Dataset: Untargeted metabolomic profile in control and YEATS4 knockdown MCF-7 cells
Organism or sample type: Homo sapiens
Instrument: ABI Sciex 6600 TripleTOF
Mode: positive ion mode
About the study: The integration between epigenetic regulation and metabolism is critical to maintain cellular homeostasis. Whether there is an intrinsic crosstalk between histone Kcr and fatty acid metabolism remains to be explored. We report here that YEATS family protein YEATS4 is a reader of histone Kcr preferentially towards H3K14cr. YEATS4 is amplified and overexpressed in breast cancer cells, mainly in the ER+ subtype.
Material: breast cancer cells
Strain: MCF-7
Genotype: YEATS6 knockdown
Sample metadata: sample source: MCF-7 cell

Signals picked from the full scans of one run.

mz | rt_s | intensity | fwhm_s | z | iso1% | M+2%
468.112 | 404 | 3.1e3 | 3 | - | - | -
362.095 | 404 | 2.3e3 | 4 | - | - | -
504.046 | 404 | 2.0e3 | 3 | - | - | -
587.142 | 404 | 2.0e3 | 3 | - | - | -
172.973 | 404 | 1.9e3 | 3 | - | - | -
370.067 | 405 | 1.2e4 | 3 | - | - | -
282.130 | 405 | 6.5e3 | 6 | - | - | -
470.163 | 405 | 6.4e3 | 13 | 1 | 24 | -
431.090 | 405 | 5.2e3 | 3 | - | - | -
556.295 | 405 | 5.2e3 | 3 | 2 | 54 | -
262.060 | 405 | 4.4e3 | 3 | - | - | -
113.003 | 405 | 3.2e3 | 8 | - | - | -
217.115 | 405 | 3.1e3 | 83 | 1 | 19 | -
652.083 | 405 | 3.0e3 | 4 | - | - | -
418.221 | 405 | 2.6e3 | 3 | - | - | -
492.211 | 405 | 2.5e3 | 4 | - | - | -
386.035 | 405 | 2.4e3 | 3 | - | - | -
451.065 | 405 | 2.2e3 | 4 | - | - | -
374.082 | 405 | 2.2e3 | 3 | - | - | -
410.009 | 405 | 2.1e3 | 3 | - | - | -
341.195 | 405 | 2.1e3 | 26 | - | - | -
439.235 | 405 | 2.0e3 | 6 | - | - | -
717.143 | 405 | 1.9e3 | 3 | - | - | -
522.124 | 405 | 1.8e3 | 4 | - | - | -
192.039 | 405 | 1.4e3 | 53 | - | - | -
146.031 | 405 | 1.4e3 | 3 | - | - | -
857.488 | 405 | 1.4e3 | 3 | - | - | -
695.160 | 406 | 8.3e3 | 3 | 1 | 29 | 9
433.222 | 406 | 7.0e3 | 3 | - | - | -
694.156 | 406 | 4.8e3 | 3 | - | - | -
977.181 | 406 | 3.8e3 | 6 | 1 | 45 | -
458.243 | 406 | 3.4e3 | 2 | - | - | -
425.218 | 406 | 2.0e3 | 3 | - | - | -
235.101 | 406 | 1.8e3 | 4 | - | - | -
993.146 | 406 | 1.5e3 | 4 | - | - | -
363.202 | 406 | 1.5e4 | 3 | - | - | -
741.162 | 406 | 2.3e3 | 5 | 1 | 43 | -
629.160 | 406 | 1.8e3 | 3 | - | - | -
646.064 | 407 | 1.4e4 | 5 | 1 | 23 | 14
826.075 | 407 | 1.4e4 | 3 | 1 | 31 | 14
325.056 | 407 | 1.1e4 | 4 | - | - | -
427.009 | 407 | 7.5e3 | 3 | - | - | -
98.062 | 407 | 6.7e3 | 5 | - | - | -
831.029 | 407 | 5.8e3 | 5 | 1 | 25 | -
610.273 | 407 | 5.8e3 | 4 | 1 | 32 | -
1034.121 | 407 | 5.5e3 | 5 | 1 | 38 | 16
97.031 | 407 | 5.3e3 | 5 | - | - | -
1029.161 | 407 | 4.6e3 | 3 | 1 | 31 | -
572.094 | 407 | 3.6e3 | 3 | 1 | 24 | -
274.982 | 407 | 2.8e3 | 3 | - | - | -
846.995 | 407 | 1.6e3 | 4 | 1 | 36 | -
68.051 | 407 | 1.6e3 | 4 | - | - | -
69.035 | 407 | 1.5e3 | 3 | - | - | -
930.645 | 407 | 1.4e3 | 3 | - | - | -
811.204 | 407 | 1.3e4 | 3 | 1 | 32 | 10
127.043 | 407 | 6.9e3 | 5 | - | - | -
292.993 | 407 | 3.0e3 | 3 | - | - | -
213.024 | 407 | 2.7e3 | 5 | - | - | -
109.032 | 408 | 5.6e3 | 5 | - | - | -
915.211 | 408 | 2.5e3 | 5 | - | - | -
1156.127 | 408 | 2.2e3 | 5 | 1 | 46 | -
150.059 | 408 | 1.5e3 | 4 | - | - | -
227.076 | 408 | 1.5e3 | 5 | - | - | -
631.102 | 409 | 1.1e4 | 5 | 1 | 23 | -
108.047 | 409 | 5.9e3 | 3 | - | - | -
119.039 | 409 | 3.8e3 | 10 | - | - | -
752.103 | 409 | 3.4e3 | 5 | - | - | -
380.719 | 409 | 2.4e3 | 8 | - | - | -
339.152 | 409 | 1.9e3 | 6 | - | - | -
577.045 | 409 | 1.7e3 | 5 | - | - | -
818.086 | 409 | 1.5e3 | 3 | - | - | -
339.155 | 409 | 2.7e3 | 7 | - | - | -
780.132 | 409 | 2.3e3 | 4 | - | - | -
1068.167 | 410 | 6.8e3 | 3 | 1 | 44 | 22
80.976 | 410 | 5.6e3 | 6 | - | - | -
488.253 | 410 | 4.6e3 | 4 | - | - | -
655.104 | 410 | 4.5e3 | 3 | - | - | -
80.052 | 410 | 2.0e3 | 13 | - | - | -
380.143 | 410 | 1.6e3 | 6 | - | - | -
274.112 | 410 | 1.5e3 | 8 | - | - | -
846.806 | 410 | 1.4e3 | 3 | - | - | -
845.809 | 410 | 1.4e3 | 5 | 3 | 194 | -
137.069 | 411 | 6.2e3 | 10 | - | - | -
747.370 | 411 | 3.8e3 | 3 | 1 | 27 | -
544.260 | 411 | 2.7e3 | 3 | - | - | -
471.250 | 411 | 2.6e3 | 3 | - | - | -
1013.236 | 411 | 2.3e3 | 4 | - | - | -
527.304 | 411 | 1.9e3 | 5 | - | - | -
250.102 | 411 | 1.8e3 | 2 | - | - | -
978.690 | 411 | 1.7e3 | 3 | 2 | 59 | -
441.188 | 411 | 1.6e3 | 20 | - | - | -
291.076 | 411 | 1.6e3 | 30 | - | - | -
234.096 | 411 | 1.5e4 | 8 | 1 | 17 | -
1011.224 | 411 | 1.2e4 | 5 | - | - | -
564.071 | 411 | 7.8e3 | 7 | - | - | -
683.119 | 411 | 6.9e3 | 4 | 2 | 64 | -
195.010 | 411 | 5.8e3 | 11 | - | - | -
619.285 | 411 | 4.8e3 | 3 | - | - | -
724.113 | 411 | 4.7e3 | 4 | 1 | 41 | -
279.172 | 411 | 3.9e3 | 8 | - | - | -
